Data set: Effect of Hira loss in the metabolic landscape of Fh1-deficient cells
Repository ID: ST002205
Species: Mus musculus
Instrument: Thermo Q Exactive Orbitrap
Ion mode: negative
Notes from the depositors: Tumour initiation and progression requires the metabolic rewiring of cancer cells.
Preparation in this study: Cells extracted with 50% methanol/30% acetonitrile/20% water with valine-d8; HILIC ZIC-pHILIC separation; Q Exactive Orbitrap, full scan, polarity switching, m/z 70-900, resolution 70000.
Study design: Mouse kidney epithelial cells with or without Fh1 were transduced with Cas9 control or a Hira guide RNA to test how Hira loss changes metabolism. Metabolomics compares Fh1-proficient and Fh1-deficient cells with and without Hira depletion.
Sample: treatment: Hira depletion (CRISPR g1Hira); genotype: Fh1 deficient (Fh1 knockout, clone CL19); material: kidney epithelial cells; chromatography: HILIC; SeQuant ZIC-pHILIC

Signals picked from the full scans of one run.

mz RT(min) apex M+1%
772.246 16.78 6.4e5 59
125.981 16.78 5.1e5 -
257.923 16.78 4.6e5 -
574.821 16.78 4.5e5 -
323.906 16.78 4.4e5 -
571.822 16.78 4.4e5 -
838.058 16.78 4.1e5 -
555.827 16.78 4.1e5 -
515.852 16.78 4.0e5 -
878.210 16.78 3.9e5 -
396.862 16.78 3.8e5 -
134.973 16.78 3.8e5 -
183.984 16.78 3.7e5 -
337.911 16.78 3.7e5 -
895.368 16.78 3.0e5 -
91.972 16.78 2.7e5 -
564.792 16.78 2.6e5 -
78.230 16.78 2.6e5 -
144.979 16.78 2.0e5 -
698.275 16.78 1.7e5 -
458.828 16.78 1.4e5 -
310.936 16.79 1.1e6 -
719.264 16.79 1.1e6 114
295.406 16.79 1.0e6 -
732.094 16.79 1.0e6 -
100.219 16.79 1.0e6 -
739.261 16.79 9.9e5 66
707.772 16.79 9.9e5 -
83.726 16.79 8.1e5 -
489.855 16.79 7.7e5 -
91.639 16.79 7.2e5 -
864.718 16.79 7.1e5 -
271.938 16.79 6.8e5 -
674.797 16.79 6.2e5 -
767.415 16.79 6.1e5 -
792.243 16.79 5.4e5 106
727.780 16.79 4.9e5 -
780.760 16.79 4.9e5 -
845.225 16.79 4.7e5 114
383.890 16.79 4.3e5 -
724.776 16.79 4.2e5 -
454.353 16.79 4.0e5 43
860.046 16.79 3.9e5 -
110.217 16.79 3.8e5 -
199.956 16.79 3.6e5 -
690.276 16.79 3.5e5 -
449.845 16.79 3.2e5 -
644.299 16.79 3.0e5 -
153.202 16.79 2.9e5 -
73.978 16.79 2.8e5 -
70.312 16.79 2.5e5 -
388.889 16.79 1.9e5 -
126.710 16.79 1.8e5 -
522.865 16.79 1.7e5 -
732.429 16.79 1.4e5 -
482.830 16.79 1.3e5 -
643.798 16.81 9.6e5 -
82.974 16.81 6.6e5 -
100.002 16.81 5.0e5 -
866.718 16.81 4.4e5 -
833.745 16.81 4.4e5 -
694.807 16.81 4.2e5 -
205.966 16.81 4.1e5 -
873.379 16.81 4.0e5 -
86.973 16.81 3.3e5 -
376.888 16.81 1.9e5 -
229.022 16.81 1.7e5 -
162.905 16.81 1.7e5 -
315.403 16.81 1.4e5 -
142.983 16.81 1.4e5 -
228.840 16.81 1.4e5 -
228.921 16.83 1.1e6 -
431.869 16.83 9.9e5 -
462.870 16.83 9.5e5 -
897.706 16.83 9.5e5 -
228.923 16.83 9.5e5 -
190.944 16.83 8.9e5 -
537.834 16.83 8.4e5 -
621.816 16.83 8.1e5 -
162.966 16.83 7.4e5 -
334.876 16.83 7.2e5 -
473.861 16.83 7.1e5 -
760.754 16.83 6.6e5 -
716.791 16.83 6.5e5 -
347.878 16.83 5.4e5 -
610.824 16.83 5.2e5 -
652.817 16.83 5.2e5 -
100.989 16.83 4.9e5 -
381.880 16.83 4.1e5 -
390.380 16.83 3.0e5 -
758.783 16.83 2.9e5 -
163.015 16.83 2.9e5 -
769.772 16.83 2.7e5 -
268.917 16.83 1.8e5 -
312.925 16.83 1.7e5 -
228.844 16.83 1.4e5 -
84.991 16.85 1.1e6 -
376.908 16.85 1.0e6 -
237.933 16.85 7.4e5 -
832.713 16.85 5.2e5 -
